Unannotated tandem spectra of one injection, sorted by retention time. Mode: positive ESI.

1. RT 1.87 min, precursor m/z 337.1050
337.4828   29
337.1028   999

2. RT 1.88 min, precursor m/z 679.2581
526.2418   35
477.0781   34
367.1461   71
366.1407   132
366.1164   144
365.1366   999
365.0508   58
338.1121   68
338.0740   40
337.1009   411
337.0108   100
321.1971   43

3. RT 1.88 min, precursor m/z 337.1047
337.1015   999
333.1992   50

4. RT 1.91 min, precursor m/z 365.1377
297.1740   456
235.0849   391
223.0992   999

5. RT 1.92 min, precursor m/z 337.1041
337.1083   999
335.1683   90

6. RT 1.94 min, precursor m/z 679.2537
529.0751   49
501.1021   56
366.4087   54
366.1396   327
366.1136   100
365.1271   999
365.0165   72
363.8235   52
343.1264   55
338.1002   250
337.1091   763
321.1909   67
237.0982   59
164.0710   62

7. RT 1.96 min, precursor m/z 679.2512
472.0896   47
445.2034   50
371.0761   60
367.1438   114
366.1451   334
365.1299   999
365.0342   45
338.0965   86
337.1059   491
337.0540   52
337.0116   55
334.1405   79
194.0676   44
164.0743   51

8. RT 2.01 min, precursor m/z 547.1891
513.0701   49
429.7851   67
365.1322   72
339.1155   38
338.1024   244
338.0711   217
337.1067   999
337.0418   101
292.0582   37
254.0687   41
235.0966   47
233.0875   70
233.0567   86
216.9507   41

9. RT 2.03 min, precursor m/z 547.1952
405.2538   90
366.1490   99
365.1397   195
365.0424   74
339.7904   81
339.1095   200
338.1047   157
337.1006   999
337.0510   292
337.0019   85
321.8927   97
232.1633   40
232.1443   61

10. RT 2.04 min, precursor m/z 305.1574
283.0264   478
229.1169   999
137.0582   929

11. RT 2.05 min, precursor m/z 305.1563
305.1576   999
303.1277   74
288.1277   69
283.0294   61
229.0724   87
180.0181   104
158.9863   66
138.0704   76

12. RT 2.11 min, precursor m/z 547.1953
365.1494   87
338.1198   253
338.0933   104
338.0360   135
337.1071   999
337.0328   85
247.1199   81
235.0887   78
233.0726   116
233.0492   75
219.1035   132
214.1064   93
165.0806   108
149.0614   64

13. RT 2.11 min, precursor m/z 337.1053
337.1007   999
334.7097   9
331.2108   22
313.2116   24
303.1264   29
296.0408   10
214.0447   25

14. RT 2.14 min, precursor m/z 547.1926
385.1553   73
385.0935   93
365.0850   59
338.1058   166
338.0636   81
337.1052   999
337.0395   155
337.0145   88
318.0539   75
235.0788   66
233.0723   235
197.0770   63
181.0538   88
163.0453   87

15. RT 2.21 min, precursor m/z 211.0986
193.1270   125
169.1209   211
167.0709   306
150.0665   284
149.0534   999
149.0290   47
105.0363   181

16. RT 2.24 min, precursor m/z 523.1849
365.1340   211
339.1602   107
338.1288   284
337.1025   999
311.1924   126
297.1012   252
284.1116   113
266.1492   214
260.1241   167
241.0210   161
211.0875   199
209.0765   381
201.0355   183
149.0665   148

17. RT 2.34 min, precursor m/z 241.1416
241.1396   999
141.0442   117
127.1136   217
123.0826   150

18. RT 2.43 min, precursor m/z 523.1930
462.9805   221
455.1895   268
377.9515   229
365.1426   337
338.0923   372
337.1059   999
336.9904   285
321.9471   264
319.0526   203
283.1577   234
268.0496   229
237.0965   316
234.0733   272
181.0475   324

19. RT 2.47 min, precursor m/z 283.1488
283.1488   999
281.1424   170
281.0930   139
266.2551   106
265.2285   99
265.1470   223
265.1230   99
265.0770   63
247.1377   167
243.1659   94
191.1391   109
179.0993   96
143.1015   129
95.0525   124

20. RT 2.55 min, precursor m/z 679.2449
439.1768   45
423.1678   46
381.0634   45
379.0401   45
367.1425   50
366.1439   286
366.1008   70
365.1343   999
340.1398   52
338.0950   120
337.1064   864
332.1609   52
279.1672   48
104.0810   61

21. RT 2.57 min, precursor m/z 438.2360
438.2329   999
425.1128   241
383.1434   189
323.0182   289
279.1103   151
277.1593   164
269.0459   155
251.0171   168
249.1274   258
249.0686   271
241.0848   185
227.0882   310
145.0188   323
99.0498   237

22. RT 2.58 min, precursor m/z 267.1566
267.1531   999
265.1408   122
262.0601   72
251.1284   79
231.1036   65
221.1397   104
221.1225   90
220.0276   122
215.1470   99
208.1341   92
198.1228   76
195.1105   92
183.0705   99
95.0801   94

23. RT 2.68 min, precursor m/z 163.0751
163.0747   999
144.1064   105
120.0824   94
105.0344   418
91.0583   146

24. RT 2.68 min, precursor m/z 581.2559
579.2064   222
355.2150   165
337.1132   999
337.0664   435
295.0898   146
288.0417   131
268.1599   185
267.1499   771
265.1342   333
209.1149   155
205.0810   150
167.0732   168
147.9456   135
137.0504   128

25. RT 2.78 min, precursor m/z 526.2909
526.2868   875
513.2753   495
417.1557   514
337.0691   637
291.1224   571
283.1468   780
281.1446   504
268.1534   628
267.1530   999
267.0970   676
265.0942   695
227.1289   485
180.0758   533
149.1107   809

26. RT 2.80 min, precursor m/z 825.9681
693.9662   615
693.9374   737
581.9349   784
579.1147   953
568.1173   661
508.2288   799
391.9315   799
379.1411   876
357.9087   892
335.8879   692
319.1909   830
304.9181   615
264.8804   999
257.0082   830

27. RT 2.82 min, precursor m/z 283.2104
283.2133   999
267.2297   129
265.2055   178
265.1408   136
249.1301   126
249.0901   156
247.2367   111
246.1428   131
223.1387   141
153.1249   185
143.1048   166
125.0866   151
121.0676   171
112.0835   640

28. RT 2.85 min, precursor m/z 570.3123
570.3053   999
377.1449   76
365.1284   76
337.0996   102
309.1545   114
307.1530   174
267.1154   202
267.0503   81
261.0716   85
249.1061   549
239.1155   99
204.0493   93
189.0864   83
133.0836   96

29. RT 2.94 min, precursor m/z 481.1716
343.1005   222
325.1017   62
325.0820   60
283.0976   41
268.1563   37
267.1534   62
249.0464   40
199.0600   137
182.0482   139
181.0504   999
150.0423   37
140.0436   37
124.0479   39
115.0321   45

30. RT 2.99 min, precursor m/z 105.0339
105.0331   999
88.6172   232

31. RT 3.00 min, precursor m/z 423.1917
406.1740   155
405.1978   258
388.1831   111
387.1801   252
355.1601   312
323.1284   105
237.1135   128
233.1215   147
194.0907   91
193.0897   410
186.0692   92
168.0778   135
167.0699   999
163.0758   204

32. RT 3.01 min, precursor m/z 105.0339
105.0334   999
105.0036   236
104.9907   194

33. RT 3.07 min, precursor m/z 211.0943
211.0931   999
196.0414   31
193.1486   42
175.1519   57
150.0633   38
149.0621   395
135.1190   34
119.0853   64
109.0963   38
106.0388   43
105.0262   106
105.0022   32
97.0976   37
96.0906   41

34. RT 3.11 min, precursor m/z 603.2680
570.2150   248
415.1440   999
395.2083   453
376.1488   264
366.1530   273
365.1386   470
323.1647   239
302.0981   239
297.0839   290
264.0825   294
232.1252   239
227.0586   550
173.0457   248
106.0632   239

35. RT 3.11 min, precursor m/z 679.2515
444.1352   30
379.1734   31
368.1682   45
367.1689   37
366.1353   205
366.0928   65
365.1333   999
365.0582   37
338.0827   95
337.1057   566
337.0578   86
185.1208   30
179.0611   31

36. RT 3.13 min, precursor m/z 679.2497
367.1456   52
366.1414   227
366.0992   35
365.1367   999
339.1353   33
338.1094   69
337.1011   509
337.0036   37

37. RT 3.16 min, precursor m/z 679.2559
367.1406   89
367.0796   41
366.1414   219
366.1038   96
365.1318   999
363.1409   34
338.1124   88
337.1042   664
337.0322   36
163.0794   32
125.0578   35

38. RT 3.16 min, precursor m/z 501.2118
501.2185   999
415.2638   176
389.1040   150
353.1643   152
345.2312   184
339.0994   131
255.0762   134
233.0406   197
225.1361   144
205.0585   134
183.0579   131
182.0449   165
149.0648   197
105.0329   186

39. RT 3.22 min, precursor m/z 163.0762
118.0630   39
105.0365   999

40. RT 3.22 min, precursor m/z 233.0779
233.0754   999
215.1838   58
209.1291   35
169.1233   50

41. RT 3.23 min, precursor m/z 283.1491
283.1449   999
247.2465   423
243.0900   274
202.1509   303
164.0806   293
163.0804   331
162.1849   341
149.8172   279
147.1195   293
139.1130   389
135.1109   298
123.0429   298
119.0883   360
89.0641   399

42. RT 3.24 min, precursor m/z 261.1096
243.1594   999
243.1092   468
227.1545   207
225.1512   900
205.1178   423
199.0304   108
183.1350   630
183.1105   405
133.1019   495
91.0612   666

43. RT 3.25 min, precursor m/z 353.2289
351.1741   999
337.1999   377
337.1625   236
266.1312   207
237.0900   330
237.0498   603
235.0981   537
224.0720   490
223.1582   481
221.1700   339
169.0414   537
149.0260   320
121.1032   584
107.0869   396

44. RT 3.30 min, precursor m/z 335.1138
333.1559   350
313.0809   311
313.0495   272
300.1621   245
267.0571   390
248.0857   245
231.0558   241
230.0794   241
195.1203   280
178.9903   263
160.9966   513
150.0764   259
149.0610   999
105.0362   346

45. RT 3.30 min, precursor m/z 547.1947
339.1070   32
338.1057   246
337.1044   999
234.0916   40
233.0726   114
233.0243   34

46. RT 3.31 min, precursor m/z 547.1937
339.1058   40
338.1070   135
337.1017   999
337.0272   32
233.0794   151

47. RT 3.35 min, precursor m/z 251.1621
251.1621   999
247.0630   42
233.1734   36
233.1395   105
207.1295   20
191.0701   34

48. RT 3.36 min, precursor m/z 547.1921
339.1110   46
338.1010   217
337.1039   999
337.0413   102
233.0732   125

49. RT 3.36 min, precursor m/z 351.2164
349.2406   655
349.1843   999
349.1553   735
333.1518   861
333.1212   770
294.1409   804
293.2854   563
273.1235   517
237.1081   643
235.0896   574
189.9987   597
177.0992   643
151.1004   632
111.0138   758

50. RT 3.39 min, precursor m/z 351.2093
349.1458   388
333.2065   999
333.1808   354
332.1724   576
293.1833   458
293.0978   409
273.1995   555
236.0865   354
235.0835   763
222.0466   354
211.0584   403
193.0907   458
183.1005   381
131.0732   465

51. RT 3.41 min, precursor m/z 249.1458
232.1713   533
232.0801   700
215.0053   566
204.0827   816
178.1038   550
165.1221   999
137.0973   749
135.0849   716
125.0414   883

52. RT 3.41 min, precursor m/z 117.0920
117.0939   999
101.0553   117
89.0599   241
87.0314   82
75.0449   61

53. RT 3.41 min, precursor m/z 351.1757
333.2823   558
333.1778   774
332.2196   612
315.1434   936
296.1225   621
293.1040   612
235.0927   999
229.9992   531
215.0159   513
209.0652   585
199.0793   486
159.0727   585
149.0639   513
129.0946   504

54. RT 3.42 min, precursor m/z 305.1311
305.1333   999
303.2310   165
287.2358   179
287.1419   214
285.1770   173
269.1711   106
250.2001   100
245.1331   87
227.1292   217
205.8371   43
195.1274   122
181.0854   103
166.1105   114
127.0747   146

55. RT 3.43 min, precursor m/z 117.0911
117.0876   999
89.0587   155

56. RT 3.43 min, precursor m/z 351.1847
349.2012   598
349.1410   519
332.1619   425
293.1317   897
282.9953   401
277.0866   440
253.1137   409
235.0884   999
227.1086   472
216.0453   582
189.0450   409
179.0037   433
105.0418   393
95.0070   504

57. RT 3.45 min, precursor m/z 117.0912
117.0938   999
89.0579   168
89.0377   133

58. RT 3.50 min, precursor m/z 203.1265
203.1230   999
185.1147   634
178.9861   178
174.0541   191
139.1187   430
105.0360   152
97.0944   374

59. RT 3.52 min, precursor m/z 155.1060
155.1042   999
138.0937   46
137.0956   384
135.0830   44
127.1109   65
119.0854   225
114.0661   60
109.1014   208
101.0623   71
99.0448   61
95.0865   268
93.0651   37
91.0538   64
85.0311   71

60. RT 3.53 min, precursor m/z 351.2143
349.1978   999
349.1480   545
349.0493   292
315.1996   243
294.1758   486
277.1994   243
262.1449   254
236.1372   297
209.1104   313
192.0418   254
167.0342   335
151.0786   270
123.1019   308
105.0181   238

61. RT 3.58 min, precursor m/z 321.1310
321.1305   999
305.1228   147
302.1297   195
279.1209   119
259.1233   150
245.0327   95
232.1255   82
229.0804   101
227.1234   113
191.0689   86
189.9561   165
179.1046   195
165.1187   165
163.0694   110

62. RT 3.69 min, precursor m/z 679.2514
367.0872   31
366.1367   333
365.1355   999
338.1069   105
337.1626   36
337.1071   442
133.0838   33

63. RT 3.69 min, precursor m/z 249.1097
221.0546   632
195.1264   646
154.0952   397
84.9538   999

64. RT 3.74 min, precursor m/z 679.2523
367.1798   46
366.1368   214
365.2019   33
365.1361   999
339.1098   35
338.1064   150
337.1036   537

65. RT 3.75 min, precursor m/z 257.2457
228.1704   952
223.0874   546
212.1232   453
196.9775   593
186.1138   702
164.0865   749
163.0743   265
154.0373   546
139.1151   999
117.0864   718
111.0353   219
107.0558   952

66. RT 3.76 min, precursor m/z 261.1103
245.1461   293
216.0641   384
209.1510   394
207.1753   636
162.0221   404
161.1371   545
161.0778   454
154.8177   373
119.0859   202
115.0427   515
101.0573   484
100.0479   999

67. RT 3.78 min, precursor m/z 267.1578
263.0816   655
251.1989   835
251.1686   688
249.1490   622
238.0732   573
209.1407   852
208.1379   721
207.1332   803
207.1092   737
204.1094   688
203.1336   999
173.0489   639
111.0676   557
97.0940   557

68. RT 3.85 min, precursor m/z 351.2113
351.2093   999
349.1920   173
349.1454   35
333.3040   31
332.2077   52
331.2085   50
311.1725   38
275.2062   50
217.0879   66
195.0953   44
194.1516   57
193.0783   33
166.0935   45
149.0913   59

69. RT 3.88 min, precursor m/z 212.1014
194.1282   85
193.1593   421
193.1198   97
175.1316   160
156.1137   82
153.1233   101
151.0762   89
150.0620   206
149.0565   999
141.0866   94
135.1185   394
133.1063   104
105.0376   223
99.0447   266

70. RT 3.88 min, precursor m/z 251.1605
251.1615   999
238.9970   42
233.1562   106
217.0732   69
216.0014   59
211.0464   44
211.0280   58
206.1068   47
195.1347   61
151.0781   58
109.0272   76

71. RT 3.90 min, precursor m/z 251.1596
217.2490   175
209.1201   338
173.0190   675
95.0835   999

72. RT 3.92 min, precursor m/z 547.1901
531.2792   56
339.1512   44
338.1022   151
338.0060   47
337.1019   999
337.0615   134
313.1571   51
309.1220   42
287.9865   54
263.1286   46
261.1109   42
233.0803   56
223.0501   59
109.0560   46

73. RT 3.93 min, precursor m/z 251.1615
215.1333   589
195.1727   500
160.9874   999
138.1547   303
109.0596   303
105.0373   857

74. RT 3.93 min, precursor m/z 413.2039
413.2072   999
411.2291   250
379.2477   255
296.1847   284
287.1645   279
273.0457   240
264.1508   284
227.1419   250
221.1586   299
209.1450   245
196.1118   264
181.0243   269
153.1340   309
135.0813   294

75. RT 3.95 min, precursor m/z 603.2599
597.2745   37
587.1440   43
367.1438   36
366.1492   215
366.1069   69
365.1370   999
365.0302   71
323.0728   33
293.1021   34
262.1200   33
261.1113   174
247.8972   38
233.0804   33
160.9869   33

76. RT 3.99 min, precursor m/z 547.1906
544.2803   32
416.1729   36
387.2126   32
338.1092   162
337.1048   999
335.1822   53
324.0984   38
267.1465   40
233.0841   150
227.0401   34
221.1150   37
179.1138   33

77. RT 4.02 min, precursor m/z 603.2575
366.1354   283
365.1952   42
365.1363   999
262.1061   66
261.1071   235
261.0760   58

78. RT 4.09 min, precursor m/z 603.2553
367.1335   50
366.1346   180
365.1363   999
363.1842   33
278.1903   37
262.1108   55
261.1095   429
243.0990   33

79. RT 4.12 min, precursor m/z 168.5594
133.0227   93
131.0007   103
123.0806   72
112.9871   158
105.0336   999

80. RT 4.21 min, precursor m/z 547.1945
468.2537   40
339.1154   58
338.1131   232
338.0522   70
337.1053   999
329.1211   44
237.1739   47
235.0837   49
233.0759   169
223.1164   57
186.9594   36
183.1013   53
165.0836   41
160.9878   44

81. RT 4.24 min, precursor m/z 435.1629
435.1606   999
433.2509   48
433.1937   35
433.1650   21
388.2854   20
377.1641   40
319.1701   20
293.1163   33
207.1288   25
207.0673   18
189.0974   21
163.1141   25
137.0901   19
105.0330   18

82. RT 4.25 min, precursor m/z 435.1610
435.1599   999
433.2577   105
416.2500   104
415.2167   191
397.2076   139
377.1578   163
322.1469   88
245.1397   261
245.0719   82
235.1322   119
227.1259   187
194.0934   71
189.1160   116
163.0827   79

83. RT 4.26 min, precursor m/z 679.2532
471.1846   37
366.1389   269
365.1350   999
338.0979   102
337.1024   499
243.1053   32

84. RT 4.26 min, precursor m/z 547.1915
341.9228   44
338.1006   161
338.0263   45
337.1002   999
337.0535   180
337.0171   66
295.1428   54
289.1283   49
284.1251   49
270.0079   46
261.0442   61
233.0756   123
207.0961   51
85.9325   61

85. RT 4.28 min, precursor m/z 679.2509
367.1470   58
367.1135   32
366.1379   258
365.1362   999
338.1088   71
338.0724   36
337.1063   404

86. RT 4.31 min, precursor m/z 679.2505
367.1399   40
366.1343   263
365.1366   999
338.1073   114
337.1043   421

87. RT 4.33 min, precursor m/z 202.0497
202.0466   999
183.1060   187
151.0476   50
133.1080   312
87.0363   258

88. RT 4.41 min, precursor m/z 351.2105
351.2084   999
349.1937   74
349.1457   106
334.3046   95
334.1371   82
289.1646   73
279.2211   77
259.1092   80
229.1430   70
217.0968   79
201.0528   74
185.1213   77
149.0521   92
135.0816   88

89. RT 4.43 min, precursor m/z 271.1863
271.1866   999
235.2031   157
235.1383   118
234.1878   108
225.1358   136
210.1173   142
194.0869   211
178.9551   152
156.0707   157
149.0628   268
136.0011   118
125.0597   206
105.0209   167
97.1039   136

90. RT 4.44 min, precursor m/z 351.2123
351.2075   999
349.2250   166
349.1501   133
336.1852   114
303.2163   152
221.0904   171
218.1298   161
190.0912   104
179.0783   178
168.1394   121
151.0920   140
150.0658   116
135.1149   152
93.0706   197

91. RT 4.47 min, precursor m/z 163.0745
147.0341   126
106.0410   166
105.0345   999
105.0027   31

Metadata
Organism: Homo sapiens
Mass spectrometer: maXis
Preparation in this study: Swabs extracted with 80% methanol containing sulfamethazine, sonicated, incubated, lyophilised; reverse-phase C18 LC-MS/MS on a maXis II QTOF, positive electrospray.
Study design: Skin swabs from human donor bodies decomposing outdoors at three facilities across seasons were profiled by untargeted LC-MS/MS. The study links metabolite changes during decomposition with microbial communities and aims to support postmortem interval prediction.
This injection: method: reverse phase C18, positive ESI, maXis II; treatment: decomposition of donor body outdoors; extract: 80% methanol; clinical group: deceased; material: skin swab
Dataset: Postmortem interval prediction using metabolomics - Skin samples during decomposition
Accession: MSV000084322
